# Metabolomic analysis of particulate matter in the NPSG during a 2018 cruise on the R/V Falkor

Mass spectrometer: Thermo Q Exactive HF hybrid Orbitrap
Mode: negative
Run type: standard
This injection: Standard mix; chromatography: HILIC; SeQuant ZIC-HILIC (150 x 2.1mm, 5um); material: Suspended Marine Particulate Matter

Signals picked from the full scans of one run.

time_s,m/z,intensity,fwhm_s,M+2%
112,61.004,2.0e5,14,-
112,226.054,1.6e5,13,-
112,227.129,1.6e5,28,-
112,380.978,1.6e5,10,-
112,331.177,1.2e5,12,-
113,360.277,4.0e5,18,-
113,273.135,3.8e5,129,-
113,391.198,2.0e5,63,-
113,183.102,1.5e5,17,-
113,227.092,1.1e5,5,-
113,60.869,6.5e5,23,-
113,61.010,2.1e5,13,-
114,361.284,7.2e5,16,-
114,229.144,1.2e5,21,-
114,127.050,1.0e5,6,-
116,92.024,5.8e5,4,-
116,146.071,3.0e5,12,-
116,144.056,2.3e5,13,-
116,213.088,1.5e5,5,-
116,116.024,1.4e5,12,-
116,172.062,1.3e5,12,-
116,165.019,1.1e5,9,-
116,225.113,9.9e4,18,-
117,267.059,6.7e5,10,-
117,121.028,4.9e5,19,-
117,242.176,1.7e5,7,-
117,299.150,1.2e5,6,-
117,535.125,1.2e5,7,-
118,129.091,4.7e5,14,-
118,391.258,1.1e5,10,-
119,107.037,1.0e5,10,-
119,261.098,1.0e5,4,-
120,158.911,1.9e5,5,-
120,160.911,1.8e5,12,-
120,329.161,1.4e5,10,-
120,315.145,1.4e5,16,-
120,331.140,1.2e5,17,-
120,277.156,1.1e5,6,-
121,377.279,4.6e5,20,-
121,376.273,3.1e5,11,-
121,185.027,2.5e5,8,-
121,207.012,2.0e5,5,-
121,245.139,1.4e5,7,-
121,285.135,1.2e5,20,-
121,389.182,1.1e5,7,-
122,65.013,4.8e5,8,-
122,267.560,2.5e5,11,-
122,243.171,2.1e5,12,-
122,149.046,1.4e5,10,-
122,390.251,1.4e5,17,-
122,405.213,1.2e5,5,-
123,61.115,6.6e5,37,-
123,60.870,6.0e5,7,-
123,146.024,1.7e5,77,-
123,60.979,1.3e5,7,-
123,145.086,1.2e5,5,-
123,96.976,1.2e5,12,-
123,89.023,1.0e5,8,-
124,381.090,3.2e5,7,-
124,383.096,1.8e5,6,-
125,61.027,3.2e5,42,-
125,127.058,8.0e5,6,-
125,61.036,2.6e5,41,-
125,277.166,1.2e5,17,-
125,239.140,1.2e5,6,-
127,187.097,2.1e5,47,-
127,549.162,2.0e5,7,-
127,60.967,5.5e5,7,-
127,87.008,4.6e5,39,-
127,185.082,4.4e5,9,-
127,215.092,4.3e5,25,-
127,171.102,3.1e5,18,-
127,257.140,1.5e5,31,-
127,293.125,1.2e5,10,-
127,139.075,1.0e5,7,-
128,61.017,7.8e5,6,-
128,229.156,2.2e5,6,-
128,154.086,1.4e5,20,-
128,299.150,1.3e5,7,-
128,60.974,1.3e5,7,-
129,289.130,7.4e5,14,-
129,259.119,5.8e5,128,-
129,237.124,5.2e5,19,-
129,335.172,5.2e5,5,-
129,393.274,4.4e5,8,-
129,291.145,3.9e5,8,-
129,392.267,3.5e5,5,-
129,243.124,3.4e5,7,-
129,401.158,3.3e5,4,-
129,219.124,3.2e5,5,-
129,406.109,3.1e5,5,-
129,374.256,2.8e5,5,-
129,235.119,2.8e5,14,-
129,355.240,2.7e5,4,-
129,533.051,2.4e5,4,-
129,241.108,2.3e5,24,-
129,219.066,2.1e5,8,-
129,173.118,1.9e5,4,-
129,303.145,1.8e5,11,-
129,391.261,1.8e5,4,-
129,223.061,1.8e5,4,-
129,227.092,1.5e5,24,-
129,169.086,1.4e5,14,-
129,331.177,1.4e5,25,-
129,287.114,1.4e5,17,-
129,330.204,1.1e5,5,-
130,245.103,4.5e5,7,-
130,348.085,3.8e5,5,-
130,531.055,3.8e5,4,-
130,201.077,3.6e5,5,-
130,217.108,3.2e5,12,-
130,157.086,2.7e5,5,-
130,300.980,2.7e5,8,-
130,233.103,2.5e5,34,-
130,247.119,2.3e5,13,-
130,143.070,2.2e5,28,-
130,74.990,2.2e5,18,-
130,273.098,2.2e5,25,-
130,409.268,2.0e5,6,-
130,459.120,1.6e5,5,-
130,243.087,1.6e5,23,-
130,293.161,1.3e5,5,-
130,319.140,1.2e5,20,-
130,117.055,1.1e5,7,-
131,203.092,4.6e5,16,-
131,231.087,3.0e5,37,-
131,275.114,2.6e5,17,-
131,263.114,2.2e5,9,-
131,131.070,2.0e5,13,-
131,60.980,1.9e5,7,-
131,229.108,1.5e5,69,-
131,191.093,1.3e5,20,-
131,261.098,1.3e5,8,-
132,261.135,1.8e5,11,-
132,305.125,1.5e5,82,-
132,127.075,1.1e5,18,-
132,83.049,1.1e5,13,-
133,61.028,1.6e5,6,-
133,226.054,1.5e5,10,-
133,256.947,1.4e5,16,-
134,129.055,4.5e5,70,-
134,60.967,4.4e5,9,-
134,127.039,2.5e5,61,-
134,97.065,2.3e5,29,-
134,136.076,1.5e5,29,-
134,151.039,1.5e5,18,-
134,84.008,1.4e5,46,-
134,102.055,1.1e5,17,-
135,227.314,2.0e5,22,-
135,187.062,1.8e5,11,-
135,99.925,1.4e5,18,-
135,96.976,1.2e5,4,-
135,146.035,1.2e5,32,-
136,148.051,5.2e5,14,-
136,66.009,3.9e5,5,-
136,202.073,2.0e5,14,-
136,108.056,1.8e5,10,-
136,90.009,1.7e5,8,-
136,121.040,1.6e5,35,-
136,149.046,1.6e5,13,-
136,134.071,1.6e5,12,-
136,200.094,1.3e5,10,-
136,184.062,1.2e5,16,-
136,183.067,1.1e5,19,-
136,213.089,1.0e5,10,-
138,99.008,7.6e5,20,-
138,249.098,1.3e5,18,-
138,132.983,5.3e5,31,-
138,147.067,2.6e5,11,-
138,399.130,2.4e5,19,-
138,116.024,1.1e5,10,-
139,161.081,5.0e5,141,-
139,236.093,2.1e5,17,-
139,133.984,1.9e5,22,-
139,160.051,1.5e5,16,-
139,161.046,1.2e5,6,-
139,226.054,1.1e5,10,-
140,90.970,5.6e5,39,-
140,172.976,1.6e5,58,-
140,560.876,1.3e5,12,-
141,293.161,1.0e5,10,-
142,134.046,5.5e5,16,-
142,93.008,1.5e5,25,-
142,243.160,1.2e5,14,-
143,134.981,1.5e5,20,-
144,101.060,4.1e5,48,-
144,185.154,1.4e5,7,-
145,190.974,1.7e5,26,-
147,123.901,1.2e5,16,-
148,60.967,3.7e5,10,-
149,413.103,2.1e5,10,-
149,227.312,1.9e5,11,-
149,141.000,1.2e5,8,-
149,239.106,1.2e5,6,-
149,239.140,1.1e5,6,-
150,61.009,1.5e5,11,-
150,148.961,1.3e5,20,-
150,241.108,1.1e5,22,-
150,169.098,1.1e5,12,-
151,209.045,1.4e5,32,-
